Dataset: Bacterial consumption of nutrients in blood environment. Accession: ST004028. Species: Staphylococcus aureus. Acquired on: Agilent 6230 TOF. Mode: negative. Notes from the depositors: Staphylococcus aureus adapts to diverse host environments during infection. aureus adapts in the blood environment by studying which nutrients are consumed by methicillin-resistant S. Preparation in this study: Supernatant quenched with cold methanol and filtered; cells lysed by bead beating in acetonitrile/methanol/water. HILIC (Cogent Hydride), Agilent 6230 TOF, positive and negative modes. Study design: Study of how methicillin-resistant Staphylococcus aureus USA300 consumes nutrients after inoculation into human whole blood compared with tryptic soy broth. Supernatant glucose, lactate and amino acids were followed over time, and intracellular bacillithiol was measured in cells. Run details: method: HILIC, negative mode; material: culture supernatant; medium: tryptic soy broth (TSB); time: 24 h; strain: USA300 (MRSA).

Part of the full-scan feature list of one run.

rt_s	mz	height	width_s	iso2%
212	520.193	5.6e3	31	-
212	324.096	5.5e3	12	-
212	457.180	5.3e3	8	-
212	397.170	5.3e3	16	-
213	155.864	2.1e4	49	-
213	499.189	1.3e4	22	-
213	208.937	1.2e4	5	-
213	394.143	9.9e3	7	-
213	275.071	9.9e3	10	-
213	253.058	9.8e3	11	-
213	235.044	7.7e3	10	-
213	247.066	6.8e3	7	-
213	138.889	6.2e3	63	-
213	418.150	6.1e3	5	-
213	557.239	5.9e3	13	-
213	267.070	5.6e3	11	-
214	137.891	1.9e4	84	-
214	537.264	1.5e4	20	-
214	452.174	7.6e3	8	-
214	603.240	6.6e3	6	-
214	239.056	6.3e3	6	-
215	393.118	3.8e4	27	-
215	331.149	9.0e3	25	-
215	521.202	7.7e3	10	-
215	402.217	6.5e3	15	-
215	346.102	6.5e3	11	-
216	369.139	3.3e4	25	-
216	179.054	3.0e4	80	-
216	335.078	2.1e4	25	-
216	329.105	2.1e4	16	-
216	442.158	2.0e4	35	-
216	419.138	2.0e4	36	-
216	395.114	1.8e4	28	-
216	367.089	1.4e4	31	-
216	434.149	9.9e3	23	-
216	503.203	9.8e3	22	-
216	229.116	8.6e3	9	-
216	337.078	8.4e3	9	-
216	352.114	7.3e3	6	-
216	156.924	6.9e3	60	-
216	507.240	6.0e3	5	-
216	500.191	5.7e3	17	-
216	397.165	5.4e3	18	-
216	481.153	5.2e3	10	-
217	265.055	2.7e4	11	-
217	361.154	1.0e4	22	-
217	483.209	8.5e3	19	-
217	397.097	6.4e3	9	-
217	538.353	5.8e3	8	-
218	815.339	2.4e4	26	20
218	328.186	1.2e4	8	-
218	182.030	1.0e4	57	-
218	344.129	9.3e3	12	-
218	299.093	7.4e3	11	-
218	269.128	5.8e3	53	-
219	823.554	3.3e4	15	-
219	290.076	3.1e4	13	-
219	154.927	1.7e4	76	-
219	331.144	1.1e4	7	-
219	289.076	1.0e4	6	-
219	454.171	7.6e3	6	-
219	543.235	7.5e3	31	-
219	452.162	7.2e3	4	-
219	696.315	6.2e3	22	-
219	417.138	5.9e3	8	-
220	226.038	2.3e4	41	-
220	509.235	8.4e3	11	-
220	418.157	7.1e3	9	-
220	682.304	6.9e3	26	-
220	267.124	6.8e3	16	-
221	349.165	1.3e4	38	-
221	1021.619	8.3e3	16	-
221	839.164	7.0e3	19	-
221	729.309	5.6e3	7	-
222	309.090	3.5e4	13	-
222	343.128	3.1e4	35	-
222	406.120	2.3e4	43	-
222	265.129	1.9e4	16	-
222	375.185	1.1e4	42	-
222	454.184	8.2e3	18	-
222	490.270	7.6e3	18	-
224	273.139	1.6e4	5	-
224	445.183	1.0e4	7	-
224	383.141	8.8e3	19	-
224	611.235	7.6e3	32	-
224	883.131	7.1e3	17	-
224	1037.984	6.4e3	13	-
224	660.236	6.3e3	14	-
225	643.211	2.8e4	24	-
225	470.192	1.6e4	44	-
225	741.187	1.5e4	24	-
225	763.169	1.3e4	23	-
225	315.143	1.2e4	8	-
225	623.197	1.1e4	12	-
225	271.127	1.0e4	39	-
225	436.130	9.2e3	34	-
225	630.277	8.7e3	42	-
225	485.213	8.7e3	18	-
225	861.144	7.4e3	23	-
225	598.277	6.5e3	24	-
